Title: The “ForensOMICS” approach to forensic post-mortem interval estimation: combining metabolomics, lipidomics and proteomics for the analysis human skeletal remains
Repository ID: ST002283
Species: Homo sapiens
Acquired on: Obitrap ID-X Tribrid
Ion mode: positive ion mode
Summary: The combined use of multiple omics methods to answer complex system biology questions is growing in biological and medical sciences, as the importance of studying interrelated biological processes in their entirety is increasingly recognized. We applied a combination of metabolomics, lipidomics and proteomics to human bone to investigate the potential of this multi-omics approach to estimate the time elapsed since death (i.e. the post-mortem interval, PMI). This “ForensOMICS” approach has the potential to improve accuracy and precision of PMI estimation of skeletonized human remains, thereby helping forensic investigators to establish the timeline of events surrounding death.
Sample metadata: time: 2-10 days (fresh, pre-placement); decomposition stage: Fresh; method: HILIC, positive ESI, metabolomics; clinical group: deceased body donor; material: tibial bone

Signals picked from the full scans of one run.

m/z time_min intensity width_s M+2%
209.1529 1.97 2.0e5 5 -
636.7789 1.98 4.2e5 6 -
866.5982 1.98 3.9e5 3 -
598.0843 1.98 3.6e5 4 -
946.1507 1.98 3.5e5 2 -
312.2244 1.98 3.5e5 6 -
346.2584 1.98 3.4e5 12 -
164.8727 1.98 2.3e5 3 -
362.2532 1.98 2.0e5 7 -
164.8687 1.98 1.7e5 3 -
340.2478 1.98 1.5e5 7 -
651.7883 1.98 1.5e5 4 -
592.9264 1.99 3.8e5 4 -
612.4250 1.99 2.6e5 3 -
630.4592 1.99 2.3e5 3 -
272.1850 1.99 2.2e5 6 -
170.5013 1.99 1.2e5 4 -
587.9243 2.00 2.8e5 4 -
614.9413 2.00 2.4e5 4 -
170.4976 2.00 1.1e5 3 -
452.3581 2.02 1.7e5 3 -
325.1995 2.02 1.6e5 5 -
400.3057 2.02 1.5e5 4 -
116.1066 2.02 9.7e4 5 -
216.1953 2.02 8.4e4 3 -
658.9668 2.03 4.1e5 3 -
175.8753 2.03 1.9e5 4 -
239.1484 2.03 1.7e5 10 -
227.1634 2.03 1.4e5 6 -
702.5006 2.03 1.3e5 4 -
727.9963 2.03 3.5e5 3 -
669.9541 2.03 3.2e5 3 -
739.5332 2.03 3.1e5 3 -
268.1901 2.03 3.0e5 5 -
666.4651 2.03 2.7e5 3 -
724.5162 2.03 2.6e5 2 -
438.3421 2.03 2.3e5 2 -
175.8794 2.03 2.3e5 3 -
176.0007 2.03 2.2e5 3 -
176.0047 2.03 2.0e5 3 -
181.3829 2.03 2.0e5 3 -
166.8718 2.03 1.8e5 2 -
181.5039 2.03 1.8e5 3 -
696.4982 2.03 1.7e5 3 -
166.8683 2.03 1.7e5 2 -
705.9836 2.03 1.6e5 3 -
717.0068 2.04 4.1e5 4 -
784.0614 2.04 2.2e5 3 -
181.5083 2.04 1.7e5 2 -
149.0229 2.04 7.9e4 5 -
739.0178 2.05 4.0e5 3 -
186.8863 2.05 1.3e5 2 -
702.9908 2.07 3.2e5 5 -
251.1999 2.07 2.1e5 17 -
266.1735 2.07 1.8e5 6 -
286.2006 2.07 1.2e5 3 -
363.2195 2.08 3.5e5 3 -
513.3658 2.08 2.7e5 4 -
302.1741 2.08 1.7e5 6 -
288.2162 2.09 2.7e5 3 -
134.0596 2.09 2.3e5 2 -
146.9799 2.09 2.1e5 4 -
270.2055 2.10 1.9e5 3 -
329.0044 2.10 1.1e5 4 -
520.3773 2.11 2.1e5 6 -
504.3568 2.11 1.5e5 2 -
376.3052 2.11 1.4e5 3 -
556.4040 2.12 1.6e5 2 -
199.1800 2.12 1.4e5 19 -
193.1429 2.13 1.8e5 5 -
802.5284 2.13 7.9e4 4 -
548.0485 2.14 3.3e5 3 -
216.1588 2.14 1.7e5 3 -
400.3050 2.14 1.1e5 3 -
212.1638 2.15 4.1e5 3 -
320.1846 2.15 3.7e5 2 -
329.2313 2.15 3.6e5 4 -
252.1585 2.15 3.5e5 5 -
270.1692 2.15 2.8e5 6 -
237.1689 2.15 2.7e5 6 -
310.2085 2.15 2.6e5 2 -
433.2809 2.15 2.5e5 7 -
386.2535 2.15 2.5e5 5 -
342.2269 2.15 2.4e5 5 -
254.1743 2.15 2.4e5 7 -
379.2460 2.15 2.1e5 3 -
388.2689 2.15 2.1e5 6 -
374.2901 2.15 2.1e5 5 -
352.2475 2.15 1.9e5 5 -
421.2553 2.15 1.9e5 4 -
292.1899 2.15 1.7e5 4 -
222.1481 2.15 1.6e5 3 -
240.1588 2.15 1.6e5 3 -
530.3733 2.15 1.5e5 3 -
230.1743 2.15 1.5e5 3 -
355.2466 2.15 1.5e5 4 -
264.1587 2.15 1.5e5 4 -
312.2159 2.15 1.4e5 3 -
267.1949 2.15 1.4e5 5 -
363.2525 2.15 1.3e5 4 -
237.1476 2.15 1.2e5 5 -
199.1072 2.15 1.2e5 6 -
100.1800 2.15 9.3e4 5 -
337.2365 2.16 4.1e5 3 -
562.7240 2.16 3.3e5 5 -
349.1987 2.16 3.1e5 6 -
601.4182 2.16 3.0e5 4 -
391.2092 2.16 2.6e5 9 -
369.2255 2.16 2.3e5 6 -
273.1838 2.16 1.9e5 6 -
360.2376 2.16 1.8e5 6 -
344.2423 2.16 1.7e5 5 -
356.2430 2.16 1.6e5 4 -
345.2273 2.16 1.5e5 4 -
298.2001 2.16 1.4e5 3 -
315.1943 2.16 1.3e5 3 -
707.4686 2.16 1.2e5 3 -
111.0913 2.16 1.2e5 3 -
228.1587 2.16 1.2e5 3 -
219.1372 2.16 1.1e5 3 -
288.1588 2.16 1.1e5 3 -
573.4051 2.16 1.1e5 4 -
324.2160 2.16 1.1e5 3 -
136.0864 2.16 6.0e4 3 -
195.1374 2.17 3.8e5 4 -
317.2103 2.17 2.6e5 6 -
213.1479 2.17 2.6e5 5 -
333.2052 2.17 2.3e5 9 -
327.2157 2.17 2.2e5 6 -
226.1431 2.17 2.1e5 4 -
303.2156 2.17 1.3e5 3 -
172.1328 2.17 1.3e5 4 -
285.2053 2.17 1.2e5 5 -
288.1797 2.17 1.2e5 3 -
369.2034 2.17 8.3e4 4 -
383.2053 2.17 7.4e4 3 -
608.7655 2.18 2.3e5 4 -
198.1483 2.18 2.2e5 5 -
616.0930 2.18 2.1e5 4 -
307.1895 2.18 1.9e5 6 -
407.2039 2.18 1.8e5 7 -
323.1835 2.18 1.5e5 5 -
306.1691 2.18 1.5e5 3 -
329.0043 2.18 1.1e5 65 -
328.1858 2.18 1.0e5 4 -
100.2357 2.18 6.6e4 3 -
274.1641 2.19 3.7e5 3 -
544.3799 2.19 1.8e5 3 -
370.2952 2.19 6.6e4 4 -
367.2094 2.20 3.7e5 9 -
187.1072 2.20 3.6e5 3 -
365.1935 2.20 3.2e5 5 -
325.1990 2.20 3.1e5 5 -
229.1176 2.20 3.0e5 4 -
529.7046 2.20 2.8e5 2 -
592.0760 2.20 2.7e5 4 -
185.1279 2.20 2.4e5 12 -
267.1696 2.20 2.4e5 3 -
194.1170 2.20 2.0e5 3 -
668.6175 2.20 1.9e5 3 -
640.5855 2.20 1.8e5 3 -
330.2628 2.20 1.8e5 3 -
419.2400 2.20 1.4e5 3 -
327.0073 2.20 1.3e5 64 -
336.2245 2.20 1.2e5 9 -
235.1686 2.20 1.2e5 5 -
432.2613 2.20 1.1e5 7 -
511.3266 2.20 1.1e5 11 -
268.1745 2.21 1.9e5 3 -
197.0914 2.21 1.7e5 2 -
363.2021 2.21 1.7e5 3 -
808.0544 2.21 1.4e5 6 -
109.1008 2.21 1.4e5 9 -
666.9717 2.21 1.3e5 4 -
395.2406 2.21 1.2e5 10 -
616.9585 2.21 9.9e4 4 -
239.1383 2.21 8.4e4 11 -
294.1782 2.21 7.6e4 4 -
292.1517 2.21 7.4e4 4 -
283.1509 2.21 7.1e4 4 -
152.0702 2.21 6.5e4 3 -
829.5664 2.22 1.7e5 4 -
948.1591 2.22 9.1e4 5 -
102.6258 2.22 6.8e4 3 -
688.4828 2.23 2.2e5 5 -
559.0546 2.23 1.5e5 5 -
241.1541 2.23 1.1e5 8 -
255.1697 2.23 9.0e4 5 -
287.1596 2.24 2.1e5 3 -
309.1414 2.24 1.4e5 4 -
243.1334 2.24 6.0e4 4 -
284.3305 2.24 2.6e5 3 -
590.0970 2.24 2.3e5 3 -
643.4048 2.24 1.3e5 22 -
432.2798 2.25 4.0e5 22 -
270.1442 2.25 2.4e5 6 -
733.0106 2.25 2.0e5 6 -
342.3727 2.25 1.9e5 4 -
245.1354 2.25 1.4e5 5 -
573.7311 2.25 1.4e5 6 -
